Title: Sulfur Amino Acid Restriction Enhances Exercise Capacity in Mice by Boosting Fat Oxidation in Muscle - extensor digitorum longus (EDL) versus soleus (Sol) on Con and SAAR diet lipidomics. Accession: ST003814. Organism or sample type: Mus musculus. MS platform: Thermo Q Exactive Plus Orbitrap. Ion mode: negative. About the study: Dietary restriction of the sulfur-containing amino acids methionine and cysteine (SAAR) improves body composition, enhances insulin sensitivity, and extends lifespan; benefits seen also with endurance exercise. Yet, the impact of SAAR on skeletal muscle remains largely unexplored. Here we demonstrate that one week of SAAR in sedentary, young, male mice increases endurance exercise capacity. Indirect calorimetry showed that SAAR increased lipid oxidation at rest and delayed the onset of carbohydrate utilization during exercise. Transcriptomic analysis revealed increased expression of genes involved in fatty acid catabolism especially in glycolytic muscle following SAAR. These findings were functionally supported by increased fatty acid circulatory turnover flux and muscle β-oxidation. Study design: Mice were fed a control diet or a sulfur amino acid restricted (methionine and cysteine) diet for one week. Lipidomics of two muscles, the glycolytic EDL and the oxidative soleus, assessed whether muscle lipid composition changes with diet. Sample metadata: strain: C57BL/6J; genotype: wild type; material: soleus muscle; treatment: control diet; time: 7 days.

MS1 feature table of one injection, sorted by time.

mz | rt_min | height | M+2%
714.552 | 13.34 | 1.2e5 | -
609.438 | 13.34 | 1.1e5 | -
865.670 | 13.34 | 9.9e4 | -
920.562 | 13.37 | 5.6e5 | -
968.578 | 13.37 | 5.3e5 | -
842.496 | 13.37 | 4.0e5 | -
670.574 | 13.37 | 2.6e5 | -
643.555 | 13.37 | 2.5e5 | 33
841.627 | 13.37 | 1.3e5 | -
565.520 | 13.37 | 1.2e5 | -
932.562 | 13.37 | 1.1e5 | -
619.567 | 13.39 | 7.0e5 | 12
667.600 | 13.39 | 5.5e5 | 11
611.411 | 13.39 | 2.2e5 | -
924.596 | 13.39 | 2.1e5 | -
824.544 | 13.39 | 2.0e5 | -
548.512 | 13.39 | 1.5e5 | -
794.496 | 13.39 | 1.3e5 | -
693.603 | 13.39 | 1.2e5 | -
531.405 | 13.39 | 1.1e5 | -
868.607 | 13.41 | 1.8e5 | -
869.607 | 13.41 | 1.7e5 | -
313.078 | 13.41 | 1.5e5 | -
815.649 | 13.41 | 1.3e5 | -
780.555 | 13.41 | 1.2e5 | -
984.878 | 13.41 | 1.2e5 | -
704.021 | 13.41 | 1.0e5 | -
478.252 | 13.41 | 9.5e4 | -
813.596 | 13.44 | 6.5e5 | -
223.028 | 13.44 | 5.7e5 | -
826.560 | 13.44 | 4.3e5 | 32
749.533 | 13.44 | 4.3e5 | -
887.738 | 13.44 | 4.1e5 | -
891.548 | 13.44 | 3.5e5 | 24
725.640 | 13.44 | 2.5e5 | -
547.509 | 13.44 | 2.1e5 | -
535.437 | 13.44 | 2.1e5 | -
239.060 | 13.44 | 2.1e5 | -
721.643 | 13.44 | 1.8e5 | -
611.452 | 13.44 | 1.5e5 | -
946.533 | 13.44 | 1.4e5 | -
593.515 | 13.44 | 9.8e4 | -
874.562 | 13.46 | 6.7e5 | -
745.609 | 13.46 | 6.3e5 | -
768.554 | 13.46 | 4.8e5 | -
754.539 | 13.46 | 3.8e5 | -
887.714 | 13.46 | 3.7e5 | -
775.618 | 13.46 | 3.6e5 | -
677.609 | 13.46 | 2.4e5 | -
858.564 | 13.46 | 2.2e5 | -
565.556 | 13.46 | 2.0e5 | -
789.634 | 13.46 | 1.7e5 | -
752.579 | 13.46 | 1.6e5 | -
793.625 | 13.46 | 1.6e5 | -
817.630 | 13.46 | 1.4e5 | -
489.395 | 13.46 | 1.2e5 | -
831.646 | 13.46 | 1.1e5 | -
955.844 | 13.46 | 1.0e5 | -
211.134 | 13.46 | 9.7e4 | -
758.947 | 13.46 | 9.7e4 | -
983.875 | 13.48 | 1.2e5 | -
579.499 | 13.48 | 1.1e5 | -
522.358 | 13.51 | 4.0e5 | -
492.324 | 13.51 | 1.2e5 | -
220.147 | 13.53 | 5.7e5 | -
922.577 | 13.53 | 4.4e5 | -
449.254 | 13.53 | 2.2e5 | -
414.374 | 13.53 | 2.1e5 | -
696.635 | 13.53 | 1.7e5 | -
733.565 | 13.53 | 1.7e5 | -
659.550 | 13.53 | 1.3e5 | -
282.280 | 13.53 | 1.2e5 | -
722.647 | 13.53 | 1.0e5 | -
822.528 | 13.55 | 2.8e5 | -
791.282 | 13.55 | 2.5e5 | -
662.476 | 13.55 | 2.2e5 | -
640.445 | 13.55 | 2.2e5 | -
662.328 | 13.55 | 2.0e5 | -
698.308 | 13.55 | 1.8e5 | -
737.674 | 13.55 | 1.8e5 | -
803.614 | 13.55 | 1.6e5 | -
678.613 | 13.55 | 1.2e5 | -
578.136 | 13.55 | 1.1e5 | -
758.579 | 13.58 | 6.7e5 | -
776.547 | 13.58 | 6.6e5 | -
716.521 | 13.58 | 4.7e5 | -
639.442 | 13.58 | 3.0e5 | -
593.551 | 13.58 | 2.9e5 | -
786.302 | 13.58 | 1.9e5 | -
769.646 | 13.58 | 1.7e5 | -
965.760 | 13.58 | 1.4e5 | -
792.272 | 13.58 | 1.4e5 | -
451.415 | 13.58 | 1.4e5 | -
802.536 | 13.58 | 1.1e5 | -
668.656 | 13.58 | 9.6e4 | -
775.550 | 13.60 | 6.0e5 | -
793.534 | 13.60 | 4.4e5 | -
716.525 | 13.60 | 4.3e5 | -
383.353 | 13.60 | 4.0e5 | -
751.576 | 13.60 | 3.0e5 | -
